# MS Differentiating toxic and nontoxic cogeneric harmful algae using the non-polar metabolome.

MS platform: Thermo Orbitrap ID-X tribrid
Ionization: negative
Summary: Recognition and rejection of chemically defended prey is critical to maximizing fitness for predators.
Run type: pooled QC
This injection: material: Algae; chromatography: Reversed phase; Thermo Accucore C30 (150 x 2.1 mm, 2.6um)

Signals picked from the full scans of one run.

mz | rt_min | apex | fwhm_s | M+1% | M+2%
863.200 | 3.13 | 7.9e5 | 6 | 71 | 39
750.514 | 3.13 | 2.1e5 | 4 | - | -
795.506 | 3.13 | 1.6e5 | 4 | 77 | -
776.486 | 3.13 | 1.3e5 | 4 | - | -
703.456 | 3.14 | 2.7e5 | 7 | 37 | -
939.530 | 3.15 | 7.1e5 | 4 | 61 | -
741.472 | 3.15 | 5.8e5 | 4 | 45 | -
663.448 | 3.15 | 4.9e5 | 7 | - | -
768.527 | 3.15 | 4.1e5 | 4 | 40 | -
1055.596 | 3.15 | 3.5e5 | 4 | 60 | -
791.511 | 3.15 | 3.2e5 | 7 | 55 | -
696.542 | 3.15 | 3.0e5 | 6 | - | -
763.389 | 3.15 | 3.0e5 | 3 | 33 | -
662.446 | 3.15 | 2.9e5 | 6 | - | -
173.435 | 3.15 | 2.4e5 | 13 | - | -
729.471 | 3.15 | 2.0e5 | 4 | 58 | -
1131.667 | 3.15 | 1.8e5 | 2 | - | -
1031.595 | 3.15 | 1.7e5 | 4 | 54 | -
1559.981 | 3.16 | 7.6e5 | 3 | 108 | 58
615.463 | 3.16 | 6.5e5 | 3 | 46 | -
673.468 | 3.16 | 3.4e5 | 9 | 47 | -
574.414 | 3.16 | 3.0e5 | 4 | - | -
791.501 | 3.16 | 2.2e5 | 4 | - | -
1595.054 | 3.16 | 2.2e5 | 4 | - | -
231.932 | 3.16 | 2.1e5 | 3 | - | -
707.583 | 3.16 | 1.7e5 | 10 | - | -
677.572 | 3.16 | 1.5e5 | 4 | 55 | -
507.443 | 3.16 | 1.4e5 | 3 | - | -
741.495 | 3.17 | 7.7e5 | 4 | 47 | -
199.805 | 3.17 | 5.8e5 | 2 | - | -
397.369 | 3.17 | 4.0e5 | 4 | 26 | -
818.496 | 3.17 | 3.6e5 | 3 | 54 | -
641.478 | 3.17 | 3.5e5 | 4 | 45 | -
651.557 | 3.17 | 3.4e5 | 9 | 55 | -
493.427 | 3.17 | 3.0e5 | 4 | 26 | -
565.483 | 3.17 | 2.9e5 | 4 | 52 | -
170.833 | 3.17 | 2.7e5 | 2 | - | -
621.546 | 3.17 | 2.6e5 | 4 | - | -
728.459 | 3.17 | 2.5e5 | 3 | - | -
665.572 | 3.17 | 2.3e5 | 8 | 48 | -
495.370 | 3.17 | 2.2e5 | 3 | - | -
563.504 | 3.17 | 2.1e5 | 3 | - | -
409.311 | 3.17 | 1.9e5 | 3 | - | -
691.588 | 3.17 | 1.7e5 | 4 | - | -
591.499 | 3.17 | 1.7e5 | 3 | - | -
172.830 | 3.17 | 1.6e5 | 2 | - | -
619.530 | 3.17 | 1.6e5 | 30 | 64 | -
861.593 | 3.17 | 1.6e5 | 3 | - | -
607.567 | 3.17 | 1.6e5 | 10 | - | -
717.495 | 3.17 | 1.4e5 | 6 | - | -
605.515 | 3.17 | 1.3e5 | 7 | - | -
766.547 | 3.18 | 6.8e5 | 4 | 49 | -
665.463 | 3.18 | 6.7e5 | 6 | 44 | -
223.028 | 3.18 | 6.0e5 | 2 | - | -
831.455 | 3.18 | 5.8e5 | 3 | 49 | -
1527.944 | 3.18 | 4.5e5 | 3 | 88 | 55
453.395 | 3.18 | 4.4e5 | 4 | 28 | -
686.477 | 3.18 | 3.3e5 | 4 | - | -
692.422 | 3.18 | 2.6e5 | 3 | - | -
411.384 | 3.18 | 2.4e5 | 3 | - | -
767.469 | 3.18 | 2.4e5 | 3 | - | -
955.564 | 3.18 | 2.3e5 | 3 | 46 | -
481.427 | 3.18 | 2.3e5 | 4 | 34 | -
680.511 | 3.18 | 2.2e5 | 4 | 46 | -
879.503 | 3.18 | 2.2e5 | 4 | 72 | -
950.530 | 3.18 | 2.1e5 | 3 | 56 | -
693.567 | 3.18 | 2.1e5 | 6 | - | -
423.385 | 3.18 | 1.7e5 | 3 | - | -
911.586 | 3.18 | 1.6e5 | 3 | 68 | -
985.519 | 3.18 | 1.5e5 | 2 | - | -
605.551 | 3.18 | 1.3e5 | 4 | - | -
839.564 | 3.19 | 7.1e5 | 7 | 52 | 15
439.380 | 3.19 | 5.3e5 | 4 | - | -
1535.980 | 3.19 | 3.7e5 | 3 | 105 | 65
711.505 | 3.19 | 3.2e5 | 7 | 67 | -
479.411 | 3.19 | 3.1e5 | 19 | 36 | -
633.546 | 3.19 | 1.8e5 | 7 | - | -
600.430 | 3.19 | 1.5e5 | 6 | - | -
733.574 | 3.19 | 1.4e5 | 4 | - | -
485.433 | 3.19 | 1.3e5 | 5 | - | -
885.498 | 3.20 | 4.6e5 | 3 | 62 | -
1143.634 | 3.20 | 4.1e5 | 4 | 63 | 24
807.483 | 3.20 | 4.1e5 | 3 | 40 | -
981.580 | 3.20 | 3.0e5 | 4 | 63 | -
887.531 | 3.20 | 2.0e5 | 4 | 50 | -
656.466 | 3.20 | 2.0e5 | 2 | - | -
914.580 | 3.20 | 1.4e5 | 4 | - | -
240.060 | 3.21 | 8.3e5 | 3 | - | -
165.041 | 3.21 | 7.1e5 | 4 | - | -
1635.065 | 3.21 | 4.5e5 | 3 | 80 | 43
314.078 | 3.21 | 4.3e5 | 4 | - | -
867.188 | 3.21 | 3.7e5 | 4 | 56 | 70
387.097 | 3.21 | 3.3e5 | 4 | - | -
225.025 | 3.21 | 1.8e5 | 4 | - | -
297.047 | 3.21 | 1.6e5 | 7 | - | -
858.574 | 3.21 | 1.3e5 | 4 | 83 | -
1689.109 | 3.22 | 4.7e5 | 3 | 81 | 61
224.028 | 3.22 | 2.5e5 | 4 | - | -
984.583 | 3.22 | 6.2e5 | 4 | 65 | 28
945.203 | 3.22 | 3.9e5 | 4 | 55 | 49
1915.199 | 3.22 | 2.6e5 | 3 | 97 | 58
772.558 | 3.22 | 1.6e5 | 6 | 56 | -
931.688 | 3.22 | 1.6e5 | 4 | - | -
895.181 | 3.22 | 1.3e5 | 3 | - | -
906.567 | 3.23 | 5.8e5 | 4 | 69 | 31
459.327 | 3.23 | 1.7e5 | 3 | - | -
741.433 | 3.23 | 1.4e5 | 2 | - | -
566.523 | 3.23 | 1.3e5 | 5 | - | -
828.548 | 3.24 | 1.7e5 | 3 | - | -
637.577 | 3.24 | 1.5e5 | 6 | 32 | -
731.558 | 3.25 | 1.3e5 | 5 | - | -
818.496 | 3.26 | 8.7e5 | 4 | 49 | 10
173.436 | 3.26 | 1.8e5 | 7 | - | -
753.471 | 3.26 | 1.6e5 | 6 | 55 | -
791.488 | 3.27 | 3.4e5 | 5 | 68 | -
756.541 | 3.28 | 3.4e5 | 3 | 29 | -
743.511 | 3.28 | 3.3e5 | 7 | 47 | -
644.474 | 3.28 | 2.4e5 | 4 | 36 | -
885.554 | 3.30 | 4.8e5 | 7 | - | -
1639.094 | 3.30 | 3.2e5 | 4 | 112 | 70
790.548 | 3.30 | 2.4e5 | 5 | 57 | -
756.527 | 3.30 | 1.3e5 | 6 | 54 | -
716.532 | 3.31 | 7.7e5 | 5 | 52 | 12
718.511 | 3.31 | 7.3e5 | 5 | 41 | -
839.498 | 3.31 | 4.5e5 | 6 | 58 | -
1422.993 | 3.31 | 4.3e5 | 4 | 87 | 39
691.456 | 3.31 | 2.0e5 | 4 | 55 | -
650.500 | 3.32 | 2.0e5 | 6 | 50 | -
884.551 | 3.33 | 8.2e5 | 7 | - | -
831.537 | 3.33 | 1.5e5 | 6 | - | -
706.511 | 3.33 | 1.4e5 | 3 | - | -
651.427 | 3.34 | 2.3e5 | 4 | - | -
634.505 | 3.34 | 2.1e5 | 4 | 36 | -
760.558 | 3.34 | 1.7e5 | 6 | 57 | -
811.464 | 3.34 | 1.7e5 | 9 | - | -
652.430 | 3.34 | 1.6e5 | 3 | - | -
729.471 | 3.34 | 1.2e5 | 3 | - | -
789.495 | 3.34 | 7.3e5 | 4 | 49 | 14
922.561 | 3.34 | 5.2e5 | 4 | 64 | 19
695.433 | 3.34 | 4.1e5 | 4 | 50 | -
853.580 | 3.34 | 3.6e5 | 5 | 66 | -
985.519 | 3.34 | 2.3e5 | 4 | 71 | -
1027.233 | 3.34 | 2.1e5 | 3 | 56 | 53
608.534 | 3.34 | 1.9e5 | 8 | - | -
779.487 | 3.34 | 1.7e5 | 6 | 77 | -
860.590 | 3.34 | 1.6e5 | 5 | - | -
886.557 | 3.34 | 1.4e5 | 6 | - | -
748.498 | 3.35 | 6.3e5 | 2 | 37 | -
1003.564 | 3.35 | 1.4e5 | 9 | 55 | -
714.472 | 3.35 | 1.3e5 | 3 | - | -
841.511 | 3.35 | 1.3e5 | 8 | - | -
955.564 | 3.36 | 6.1e5 | 5 | 61 | 21
670.482 | 3.36 | 4.2e5 | 3 | 29 | 25
821.553 | 3.36 | 4.0e5 | 4 | 49 | -
890.600 | 3.36 | 2.2e5 | 4 | 44 | -
649.480 | 3.36 | 2.1e5 | 6 | - | -
665.463 | 3.36 | 2.0e5 | 4 | 36 | -
794.488 | 3.36 | 1.6e5 | 2 | - | -
405.017 | 3.36 | 1.3e5 | 17 | - | -
581.515 | 3.37 | 4.3e5 | 8 | 46 | -
259.002 | 3.37 | 1.6e5 | 8 | - | -
677.572 | 3.37 | 1.6e5 | 8 | - | -
874.605 | 3.37 | 1.5e5 | 5 | - | -
323.013 | 3.37 | 1.4e5 | 8 | - | -
643.479 | 3.38 | 4.7e5 | 4 | 44 | -
819.538 | 3.38 | 4.1e5 | 4 | 49 | -
741.495 | 3.38 | 3.6e5 | 4 | 60 | -
1001.513 | 3.38 | 3.0e5 | 3 | 64 | -
625.422 | 3.38 | 2.8e5 | 4 | 42 | -
591.535 | 3.38 | 1.7e5 | 6 | - | -
693.567 | 3.38 | 1.5e5 | 8 | - | -
755.487 | 3.38 | 1.4e5 | 4 | - | -
981.580 | 3.39 | 6.7e5 | 4 | 59 | 25
855.488 | 3.39 | 5.2e5 | 4 | 49 | -
693.495 | 3.39 | 4.9e5 | 4 | 42 | -
842.579 | 3.39 | 4.8e5 | 6 | 52 | 26
1183.909 | 3.39 | 4.6e5 | 3 | 66 | 25
984.839 | 3.39 | 3.6e5 | 3 | 71 | -
1095.633 | 3.39 | 2.3e5 | 4 | 71 | -
563.504 | 3.39 | 2.2e5 | 10 | 40 | -
1576.007 | 3.39 | 1.6e5 | 2 | 95 | -
676.447 | 3.39 | 1.4e5 | 3 | - | -
156.981 | 3.39 | 1.3e5 | 4 | - | -
391.001 | 3.39 | 1.3e5 | 9 | - | -
827.786 | 3.40 | 8.3e5 | 4 | 53 | 26
691.479 | 3.40 | 8.1e5 | 6 | 42 | 7
773.500 | 3.40 | 4.1e5 | 5 | 62 | -
159.975 | 3.40 | 3.0e5 | 5 | - | -
507.443 | 3.40 | 2.7e5 | 6 | 26 | -
652.479 | 3.40 | 2.3e5 | 4 | 52 | -
693.604 | 3.40 | 2.1e5 | 7 | 51 | -
637.541 | 3.40 | 2.0e5 | 9 | 55 | -
686.477 | 3.40 | 2.0e5 | 4 | - | -
993.664 | 3.40 | 1.9e5 | 4 | 56 | -
791.543 | 3.40 | 1.7e5 | 4 | 55 | -
652.560 | 3.40 | 1.6e5 | 7 | - | -
551.506 | 3.40 | 1.6e5 | 7 | - | -
609.509 | 3.40 | 1.5e5 | 4 | - | -
680.592 | 3.40 | 1.5e5 | 7 | - | -
619.530 | 3.40 | 1.5e5 | 8 | - | -
688.473 | 3.40 | 1.4e5 | 3 | - | -
623.435 | 3.40 | 1.4e5 | 6 | - | -
663.557 | 3.40 | 1.4e5 | 8 | - | -
687.469 | 3.40 | 1.3e5 | 3 | - | -
667.552 | 3.40 | 1.3e5 | 9 | - | -
1009.588 | 3.40 | 1.3e5 | 5 | - | -
847.569 | 3.40 | 1.3e5 | 7 | - | -
481.427 | 3.40 | 1.3e5 | 8 | - | -
651.484 | 3.41 | 6.6e5 | 4 | 40 | 18
689.463 | 3.41 | 5.2e5 | 4 | 38 | -
467.411 | 3.41 | 4.6e5 | 6 | 32 | -
949.535 | 3.41 | 4.0e5 | 4 | 48 | -
800.486 | 3.41 | 3.9e5 | 4 | 53 | -
621.546 | 3.41 | 3.5e5 | 7 | 60 | -
607.530 | 3.41 | 3.0e5 | 10 | - | -
458.397 | 3.41 | 2.8e5 | 4 | - | -
675.484 | 3.41 | 1.8e5 | 7 | - | -
805.559 | 3.41 | 1.6e5 | 4 | 49 | -
715.479 | 3.41 | 1.5e5 | 8 | - | -
653.572 | 3.41 | 1.5e5 | 7 | - | -
291.008 | 3.41 | 1.4e5 | 7 | - | -
505.464 | 3.41 | 1.3e5 | 5 | - | -
565.520 | 3.42 | 8.4e5 | 5 | 36 | -
861.585 | 3.42 | 5.5e5 | 4 | 40 | 22
1010.854 | 3.42 | 3.5e5 | 3 | 54 | -
509.395 | 3.42 | 2.7e5 | 5 | - | -
792.563 | 3.42 | 2.5e5 | 4 | - | -
437.400 | 3.42 | 2.0e5 | 4 | 32 | -
683.420 | 3.42 | 2.0e5 | 4 | - | -
308.998 | 3.42 | 1.8e5 | 9 | - | -
293.176 | 3.42 | 1.7e5 | 7 | - | -
1006.578 | 3.42 | 1.6e5 | 3 | - | -
871.519 | 3.42 | 1.6e5 | 3 | - | -
595.530 | 3.43 | 5.1e5 | 6 | 55 | -
523.474 | 3.43 | 3.6e5 | 7 | - | -
744.482 | 3.43 | 3.5e5 | 4 | 52 | -
971.554 | 3.43 | 3.0e5 | 4 | 67 | -
878.600 | 3.43 | 2.9e5 | 4 | 67 | -
793.511 | 3.43 | 2.2e5 | 4 | - | -
533.389 | 3.43 | 2.0e5 | 3 | - | -
654.487 | 3.43 | 1.4e5 | 3 | - | -
749.630 | 3.43 | 1.3e5 | 8 | - | -
664.516 | 3.44 | 6.7e5 | 4 | 43 | -
579.535 | 3.44 | 4.6e5 | 5 | 42 | -
453.395 | 3.44 | 4.2e5 | 10 | 32 | -
602.446 | 3.44 | 3.4e5 | 3 | 28 | -
743.487 | 3.44 | 3.3e5 | 4 | 37 | 56
792.527 | 3.44 | 3.2e5 | 4 | 61 | -
846.528 | 3.44 | 3.0e5 | 7 | 52 | -
680.430 | 3.44 | 2.6e5 | 3 | - | -
509.495 | 3.44 | 2.2e5 | 5 | 39 | -
933.502 | 3.44 | 2.0e5 | 3 | - | -
679.588 | 3.44 | 1.9e5 | 14 | - | -
725.500 | 3.44 | 1.6e5 | 7 | - | -
495.443 | 3.44 | 1.6e5 | 8 | - | -
649.577 | 3.44 | 1.4e5 | 10 | - | -
888.570 | 3.44 | 1.3e5 | 3 | - | -
627.484 | 3.44 | 1.3e5 | 5 | - | -
525.454 | 3.44 | 1.3e5 | 7 | - | -
813.516 | 3.45 | 7.1e5 | 4 | 45 | 13
197.808 | 3.45 | 5.9e5 | 2 | - | -
195.811 | 3.45 | 4.5e5 | 2 | - | -
493.427 | 3.45 | 3.1e5 | 12 | 34 | -
609.546 | 3.45 | 2.7e5 | 4 | - | -
697.449 | 3.45 | 2.1e5 | 2 | - | -
170.833 | 3.45 | 1.8e5 | 4 | - | -
868.595 | 3.46 | 2.9e5 | 4 | 64 | -
869.542 | 3.46 | 2.6e5 | 4 | - | -
629.465 | 3.46 | 1.5e5 | 7 | - | -
1161.892 | 3.46 | 1.8e5 | 5 | - | -
1603.064 | 3.46 | 1.7e5 | 4 | 82 | -
1614.026 | 3.46 | 1.7e5 | 4 | 108 | 75
577.520 | 3.47 | 6.5e5 | 6 | 43 | -
834.474 | 3.47 | 5.2e5 | 7 | 28 | -
1015.529 | 3.47 | 4.0e5 | 4 | 67 | 37
721.450 | 3.47 | 1.4e5 | 5 | - | -
1632.005 | 3.48 | 7.3e5 | 5 | 92 | 59
628.461 | 3.48 | 3.2e5 | 7 | - | -
640.462 | 3.48 | 2.6e5 | 5 | 30 | -
759.491 | 3.48 | 2.3e5 | 4 | - | -
869.558 | 3.48 | 2.3e5 | 7 | - | -
1554.959 | 3.48 | 2.2e5 | 5 | 55 | -
610.549 | 3.48 | 1.5e5 | 4 | - | -
753.978 | 3.48 | 1.4e5 | 4 | - | -
686.500 | 3.48 | 1.3e5 | 4 | - | -
771.546 | 3.49 | 2.1e5 | 5 | - | -
889.616 | 3.49 | 1.5e5 | 4 | - | -
1403.972 | 3.49 | 1.4e5 | 3 | 123 | -
809.490 | 3.49 | 1.4e5 | 6 | - | -
777.252 | 3.49 | 1.3e5 | 4 | - | -
1145.683 | 3.50 | 5.2e5 | 4 | 73 | 31
763.467 | 3.50 | 3.1e5 | 3 | - | -
173.435 | 3.50 | 2.8e5 | 6 | - | -
1537.049 | 3.50 | 2.2e5 | 5 | 66 | -
1437.982 | 3.50 | 2.1e5 | 4 | 67 | -
1600.043 | 3.50 | 1.5e5 | 4 | 141 | -
231.932 | 3.51 | 1.6e5 | 12 | - | -
748.514 | 3.51 | 1.6e5 | 5 | - | -
1632.071 | 3.51 | 1.5e5 | 4 | 113 | -
1027.566 | 3.51 | 1.3e5 | 2 | - | -
705.471 | 3.52 | 3.7e5 | 4 | 49 | -
999.498 | 3.52 | 3.5e5 | 3 | 87 | -
730.475 | 3.52 | 3.5e5 | 4 | - | -
173.436 | 3.52 | 2.7e5 | 7 | - | -
1553.957 | 3.52 | 2.6e5 | 6 | - | -
1064.536 | 3.52 | 1.3e5 | 3 | - | -
1366.976 | 3.53 | 5.0e5 | 3 | 74 | 37
849.585 | 3.53 | 2.9e5 | 6 | - | -
1386.980 | 3.53 | 2.8e5 | 3 | 63 | -
848.520 | 3.53 | 1.9e5 | 4 | 64 | -
891.531 | 3.53 | 1.4e5 | 6 | 69 | -
811.464 | 3.54 | 5.6e5 | 3 | - | -
195.811 | 3.54 | 4.8e5 | 3 | - | -
199.805 | 3.54 | 2.9e5 | 2 | - | -
877.580 | 3.54 | 2.4e5 | 4 | 56 | -
714.478 | 3.54 | 1.4e5 | 3 | - | -
763.501 | 3.54 | 1.3e5 | 3 | - | -
794.506 | 3.55 | 8.1e5 | 3 | 35 | 17
957.579 | 3.55 | 7.3e5 | 4 | 61 | 25
1625.101 | 3.55 | 5.3e5 | 3 | 85 | 56
794.542 | 3.55 | 1.7e5 | 4 | 37 | -
1843.139 | 3.55 | 1.4e5 | 2 | - | -
933.539 | 3.56 | 3.9e5 | 3 | 47 | 14
625.422 | 3.56 | 2.3e5 | 2 | - | -
734.483 | 3.56 | 1.8e5 | 3 | 57 | -
669.495 | 3.56 | 1.7e5 | 4 | - | -
1495.058 | 3.56 | 1.4e5 | 3 | 74 | 50
467.422 | 3.56 | 1.3e5 | 4 | - | -
806.562 | 3.57 | 7.9e5 | 6 | - | -
869.543 | 3.57 | 4.8e5 | 4 | 56 | -
894.588 | 3.57 | 2.9e5 | 6 | 67 | -
839.532 | 3.57 | 2.1e5 | 6 | 48 | -
1981.265 | 3.57 | 1.6e5 | 2 | 83 | -
1651.118 | 3.57 | 1.3e5 | 2 | 79 | -
1634.192 | 3.57 | 3.9e5 | 3 | 123 | 60
842.562 | 3.57 | 2.8e5 | 5 | - | -
1764.235 | 3.57 | 2.7e5 | 4 | 134 | 88
637.480 | 3.58 | 8.6e5 | 6 | 42 | 7
314.078 | 3.58 | 8.6e5 | 4 | 10 | 9
972.603 | 3.58 | 3.3e5 | 6 | 60 | 24
1051.152 | 3.58 | 1.8e5 | 2 | - | -
1176.273 | 3.58 | 1.4e5 | 5 | 78 | 48
166.040 | 3.58 | 1.4e5 | 4 | - | -
1050.152 | 3.58 | 1.3e5 | 3 | - | -
1019.222 | 3.59 | 5.4e5 | 4 | 63 | 53
387.097 | 3.59 | 4.3e5 | 4 | 20 | -
240.060 | 3.59 | 3.2e5 | 4 | - | -
297.047 | 3.59 | 2.8e5 | 3 | - | -
941.207 | 3.59 | 2.7e5 | 4 | 77 | 95
224.028 | 3.59 | 2.0e5 | 3 | - | -
764.545 | 3.59 | 2.0e5 | 5 | 49 | -
1504.150 | 3.59 | 1.8e5 | 3 | 104 | -
225.025 | 3.59 | 1.3e5 | 3 | - | -
654.477 | 3.60 | 2.4e5 | 7 | 45 | -
807.565 | 3.60 | 2.2e5 | 6 | - | -
766.524 | 3.60 | 1.8e5 | 4 | 48 | -
487.020 | 3.60 | 1.4e5 | 9 | - | -
843.565 | 3.60 | 1.3e5 | 4 | - | -
731.487 | 3.61 | 5.7e5 | 6 | 41 | -
697.449 | 3.63 | 2.2e5 | 5 | 59 | -
949.507 | 3.63 | 1.6e5 | 5 | - | -
825.532 | 3.63 | 1.4e5 | 11 | - | -
837.498 | 3.64 | 4.3e5 | 5 | 59 | -
727.516 | 3.64 | 3.2e5 | 9 | - | -
804.584 | 3.64 | 2.9e5 | 5 | 56 | -
801.593 | 3.64 | 2.8e5 | 3 | - | -
660.461 | 3.64 | 2.2e5 | 5 | 54 | -
759.482 | 3.64 | 2.0e5 | 4 | 58 | -
551.506 | 3.65 | 8.6e5 | 10 | 43 | -
800.589 | 3.65 | 3.4e5 | 5 | - | -
905.544 | 3.65 | 2.6e5 | 4 | 62 | -
523.511 | 3.65 | 2.5e5 | 4 | - | -
971.554 | 3.65 | 2.3e5 | 4 | 44 | -
647.453 | 3.65 | 2.3e5 | 7 | 57 | -
669.495 | 3.65 | 1.8e5 | 5 | - | -
789.530 | 3.65 | 1.4e5 | 4 | 51 | -
1149.735 | 3.65 | 1.4e5 | 3 | 69 | -
883.488 | 3.65 | 1.4e5 | 4 | - | -
451.039 | 3.65 | 1.3e5 | 9 | - | -
492.342 | 3.66 | 8.2e5 | 4 | 25 | 22
701.500 | 3.66 | 5.3e5 | 11 | - | -
679.458 | 3.66 | 4.9e5 | 3 | 42 | -
999.498 | 3.66 | 4.6e5 | 4 | 65 | -
864.546 | 3.66 | 4.0e5 | 6 | - | -
696.542 | 3.66 | 3.6e5 | 3 | - | -
591.535 | 3.66 | 2.8e5 | 4 | 39 | -
719.511 | 3.66 | 2.5e5 | 6 | 39 | -
826.533 | 3.66 | 1.7e5 | 6 | - | -
578.523 | 3.66 | 1.7e5 | 9 | - | -
949.533 | 3.66 | 1.6e5 | 8 | 67 | -
691.479 | 3.66 | 1.5e5 | 6 | - | -
910.536 | 3.66 | 1.4e5 | 5 | - | -
535.474 | 3.66 | 1.4e5 | 9 | - | -
733.485 | 3.66 | 1.3e5 | 3 | - | -
1017.577 | 3.67 | 6.2e5 | 4 | 67 | 23
595.530 | 3.67 | 4.9e5 | 7 | 48 | -
1259.702 | 3.67 | 4.1e5 | 5 | 85 | 27
633.429 | 3.67 | 3.9e5 | 7 | 41 | 24
722.469 | 3.67 | 3.6e5 | 4 | - | -
933.568 | 3.67 | 2.9e5 | 5 | 67 | -
